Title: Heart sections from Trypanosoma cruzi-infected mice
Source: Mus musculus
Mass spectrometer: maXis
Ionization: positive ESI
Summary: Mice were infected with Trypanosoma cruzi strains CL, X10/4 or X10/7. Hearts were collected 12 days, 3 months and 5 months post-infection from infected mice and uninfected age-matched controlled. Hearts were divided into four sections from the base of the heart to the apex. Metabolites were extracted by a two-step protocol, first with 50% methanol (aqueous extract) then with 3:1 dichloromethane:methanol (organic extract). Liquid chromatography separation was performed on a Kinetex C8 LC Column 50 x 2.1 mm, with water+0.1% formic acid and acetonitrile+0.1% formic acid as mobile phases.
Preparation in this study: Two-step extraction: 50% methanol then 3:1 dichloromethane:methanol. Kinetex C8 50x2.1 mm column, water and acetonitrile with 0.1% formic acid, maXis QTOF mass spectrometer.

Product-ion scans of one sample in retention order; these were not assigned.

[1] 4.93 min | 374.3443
strong (>30%): 132.079 133.079 150.094 374.344
medium (5-30%): 79.055 91.052 103.055 105.068 106.073 107.087 125.006 125.071 135.085 355.344

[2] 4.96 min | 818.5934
strong (>30%): 184.074
medium (5-30%): 86.097 125.001 185.077
weak (<5%): 87.100 98.984 104.107 186.079

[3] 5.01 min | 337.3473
strong (>30%): 88.076
medium (5-30%): 81.073 89.079 95.086 105.047
weak (<5%): 79.053 82.065 83.086 95.047 107.972 122.105 123.115 155.001 301.321

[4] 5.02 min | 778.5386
strong (>30%): 184.074
medium (5-30%): 86.097 125.000 185.077
weak (<5%): 87.099 93.070 98.983 104.108 778.541

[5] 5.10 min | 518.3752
strong (>30%): 173.038 249.067 305.129 361.194
medium (5-30%): 86.097 125.002 147.117 184.074 250.070 306.132 362.192 417.255 418.258 473.320

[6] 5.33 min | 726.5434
strong (>30%): 184.074
medium (5-30%): 86.096 125.000
weak (<5%): 87.099 95.085 98.984 104.107 143.011 185.077

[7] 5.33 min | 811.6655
strong (>30%): 184.074
medium (5-30%): 86.096 125.000 185.077
weak (<5%): 87.099 98.983 104.107 126.004 143.011 186.079

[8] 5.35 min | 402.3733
strong (>30%): 132.081 150.090 402.371
medium (5-30%): 86.097 103.054 105.070 106.078 124.998 133.087 184.026 184.076 206.011 208.039 234.949

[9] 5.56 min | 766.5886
strong (>30%): 184.075
medium (5-30%): 86.097 125.001 185.078
weak (<5%): 81.069 87.100 91.054 93.069 95.085 98.985 104.108 119.086 186.080 623.509

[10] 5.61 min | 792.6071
strong (>30%): 184.074
medium (5-30%): 86.096 125.000 185.077
weak (<5%): 87.099 98.985 104.107 186.075 788.618 792.602

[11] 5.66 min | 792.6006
strong (>30%): 184.074
medium (5-30%): 86.096 125.000 185.076
weak (<5%): 87.099 104.106 143.010 186.079 788.609 789.617 792.601

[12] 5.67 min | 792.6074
strong (>30%): 184.073
medium (5-30%): 86.096 124.999 185.076
weak (<5%): 87.100 98.985 104.106 186.073 789.621 792.606

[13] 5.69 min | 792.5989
strong (>30%): 184.073
medium (5-30%): 86.096 124.999 185.076
weak (<5%): 104.108 792.596

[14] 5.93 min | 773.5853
strong (>30%): 184.073
medium (5-30%): 86.096 124.999 185.076
weak (<5%): 87.099 95.085 98.984 104.105 143.010 186.078 629.547

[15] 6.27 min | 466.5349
strong (>30%): 466.532
medium (5-30%): 85.105 99.116 214.253 270.325 347.912 444.159
weak (<5%): 185.951 198.169 199.116 434.491 460.998 464.519

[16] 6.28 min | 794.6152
strong (>30%): 184.073
medium (5-30%): 86.096 125.000 185.077
weak (<5%): 87.099 98.984 104.107 186.077 794.626

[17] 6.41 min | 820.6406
strong (>30%): 184.073
medium (5-30%): 86.096 125.000 185.077
weak (<5%): 87.099 186.076 820.633

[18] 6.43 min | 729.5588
strong (>30%): 184.074
medium (5-30%): 86.096 125.000
weak (<5%): 79.054 81.070 83.086 93.069 95.086 97.102 98.984 104.107 143.011 185.077 339.288

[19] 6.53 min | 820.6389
strong (>30%): 184.074
medium (5-30%): 86.096 125.000 185.077
weak (<5%): 87.098 104.107 186.081 820.638

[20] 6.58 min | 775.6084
strong (>30%): 184.074
medium (5-30%): 86.096 125.000 185.078
weak (<5%): 79.055 81.069 87.099 91.055 95.086 98.985 104.106 143.011 186.076 631.564

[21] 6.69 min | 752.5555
strong (>30%): 184.074
medium (5-30%): 79.054 81.069 86.096 91.054 93.069 95.085 105.070 119.085 125.000 133.102 185.077 361.273 750.541

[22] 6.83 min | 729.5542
strong (>30%): 184.073
medium (5-30%): 81.070 86.096 125.000 339.288
weak (<5%): 79.055 83.085 93.071 95.085 104.106 121.101 185.076 337.273 363.286

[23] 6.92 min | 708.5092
strong (>30%): 86.096 184.074
medium (5-30%): 125.000 185.077 251.048 327.079 383.140 439.203 495.266 551.327 552.330 607.391 608.392 663.458

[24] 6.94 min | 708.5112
strong (>30%): 184.074 439.202 495.265
medium (5-30%): 86.096 125.001 147.117 327.078 328.080 383.138 440.205 496.268 551.328 607.391 663.455

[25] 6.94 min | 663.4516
strong (>30%): 251.047 327.079 383.140 439.202 495.264 551.326
medium (5-30%): 147.117 328.078 440.205 496.269 552.327 607.386 608.396 663.452

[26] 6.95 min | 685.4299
strong (>30%): 685.434
medium (5-30%): 383.142 439.209 440.210 496.272 552.328 609.399 665.460
weak (<5%): 121.099 251.047 311.923 442.233 497.274 553.320

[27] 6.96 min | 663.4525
strong (>30%): 251.049 327.078 383.141 439.203 495.264 551.326
medium (5-30%): 147.117 307.107 384.147 440.206 496.267 552.332 607.389 608.392

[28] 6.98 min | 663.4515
strong (>30%): 147.117 251.048 327.078 383.139 439.204 495.266 551.326
medium (5-30%): 328.082 384.146 440.206 496.268 552.330 607.389 663.451

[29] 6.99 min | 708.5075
strong (>30%): 184.073 327.077 383.141 439.201 495.267
medium (5-30%): 86.096 125.000 251.046 328.081 496.266 551.329 607.389 608.392 663.455

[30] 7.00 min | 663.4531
strong (>30%): 251.046 327.079 383.141 439.203 495.265 551.328
medium (5-30%): 91.053 147.118 328.082 384.143 440.208 496.270 552.327 607.393

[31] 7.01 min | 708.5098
strong (>30%): 184.073 327.078 383.140 439.203 495.266
medium (5-30%): 86.096 125.000 251.048 440.203 496.266 551.330 607.391 608.388 663.455

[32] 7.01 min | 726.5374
strong (>30%): 79.054 81.070 86.095 95.085 184.074 361.273
medium (5-30%): 93.070 105.071 107.084 121.101 124.999 266.284 339.288 685.433

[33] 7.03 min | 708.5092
strong (>30%): 184.074 495.266
medium (5-30%): 86.096 125.000 147.115 251.048 327.078 383.139 439.202 496.267 551.325 552.335 607.390 663.453

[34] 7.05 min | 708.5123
strong (>30%): 184.074 327.079 495.264
medium (5-30%): 86.096 125.000 251.046 383.140 439.203 440.210 496.269 551.326 607.393 608.393 663.448

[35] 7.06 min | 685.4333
strong (>30%): 685.438
medium (5-30%): 94.074 184.076 282.282 328.083 329.097 383.142 440.210 441.209 496.275 549.492 552.326 553.329 608.390

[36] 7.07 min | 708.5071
strong (>30%): 184.074
medium (5-30%): 86.096 124.999 251.047 327.079 383.138 439.202 440.203 495.265 496.266 551.326 607.392 608.391 663.451

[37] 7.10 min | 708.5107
strong (>30%): 184.074
medium (5-30%): 86.096 125.000 185.078 327.077 383.141 439.202 495.264 496.271 551.329 607.389 663.447
weak (<5%): 147.117 608.395

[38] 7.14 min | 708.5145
strong (>30%): 184.073
medium (5-30%): 86.096 125.000 185.077 327.078 383.140 439.201 495.265 551.324 607.389 663.455
weak (<5%): 251.048 496.272 608.393

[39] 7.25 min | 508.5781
strong (>30%): 508.578
medium (5-30%): 85.101 88.075 102.093 256.264 256.298 257.271 284.294 506.529
weak (<5%): 89.076 142.123 238.254 240.266 395.300

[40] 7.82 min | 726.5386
strong (>30%): 79.054 81.069 86.097 91.054 93.071 95.085 125.000 184.075 337.274 361.277 363.288
medium (5-30%): 83.085 109.100 279.270

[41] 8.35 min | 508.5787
strong (>30%): 508.583
medium (5-30%): 79.055 81.070 83.085 85.102 184.207 250.250 256.265 256.299 271.315 282.319 283.318 499.024 506.520

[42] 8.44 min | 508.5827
strong (>30%): 508.582
medium (5-30%): 85.100 239.150 256.262 284.291 505.517 506.528
weak (<5%): 82.069 84.089 95.052 254.253 266.280 269.300 285.297

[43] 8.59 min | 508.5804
strong (>30%): 508.585
medium (5-30%): 83.090 84.084 85.100 95.088 97.102 100.074 121.105 256.261 270.311 284.302 365.303 464.528 506.482

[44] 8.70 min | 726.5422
strong (>30%): 79.054 81.069 86.096 93.070 95.085 184.074 363.289
medium (5-30%): 83.086 91.055 107.086 121.101 124.999 337.273 339.289

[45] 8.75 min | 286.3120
strong (>30%): 286.314
medium (5-30%): 81.054 94.941 284.238

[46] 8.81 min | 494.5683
strong (>30%): 184.073 494.568
medium (5-30%): 86.098 95.085 124.998 254.289 353.274
weak (<5%): 87.102 105.110 136.089 166.069 189.043 310.023 352.377

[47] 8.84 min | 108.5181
strong (>30%): 97.010 106.016
medium (5-30%): 88.006 92.951 93.008 101.949
weak (<5%): 99.005

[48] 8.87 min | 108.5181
strong (>30%): 88.005 106.014
medium (5-30%): 97.011 101.948 102.957
weak (<5%): 107.013

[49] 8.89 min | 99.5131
strong (>30%): 97.010
medium (5-30%): 85.502 92.960 95.505 97.511

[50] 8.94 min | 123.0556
strong (>30%): 80.050 123.054
medium (5-30%): 78.034 91.049 93.903 96.044 105.072 116.973
weak (<5%): 79.052

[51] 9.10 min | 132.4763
strong (>30%): 79.056 81.072 84.083 91.053 93.071 94.096 96.082 100.113 115.963 123.113 128.964
medium (5-30%): 86.095 97.010 110.961

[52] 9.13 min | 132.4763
strong (>30%): 81.069 84.083 85.089 90.947 92.946 107.012 108.960 112.112 123.117
medium (5-30%): 74.938 88.005 97.080 100.114 109.090

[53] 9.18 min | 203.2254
strong (>30%): 84.080 112.113
medium (5-30%): 81.068 85.083 101.949 113.112 116.967 116.999 119.960 133.979 136.955 146.072 151.961 184.007

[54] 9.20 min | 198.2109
strong (>30%): 84.959 98.095 140.146 198.212
medium (5-30%): 74.934 81.033 84.077 87.052 90.947 108.955 126.128 143.154 147.000 183.187

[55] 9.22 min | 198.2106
strong (>30%): 84.081 90.950 126.128 140.144 198.212
medium (5-30%): 81.071 83.084 98.094 99.095 100.109 118.942 143.153 192.034 192.963

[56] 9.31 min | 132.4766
strong (>30%): 79.055 81.070 83.085 84.082 96.079 100.114 123.117 126.128
medium (5-30%): 85.090 98.091 104.912 108.096 109.096 122.019

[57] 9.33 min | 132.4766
strong (>30%): 81.071 84.080 85.090 86.096 95.085 96.082 98.099 108.961 110.103 123.115
medium (5-30%): 79.054 90.945 97.008 100.111

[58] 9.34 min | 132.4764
strong (>30%): 79.054 81.070 84.082 86.095 90.948 108.957 113.110 123.116 126.129
medium (5-30%): 83.087 94.093 96.081 97.085 101.105

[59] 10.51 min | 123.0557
strong (>30%): 80.050 123.055
medium (5-30%): 78.035 96.043 105.045 106.019
weak (<5%): 120.964
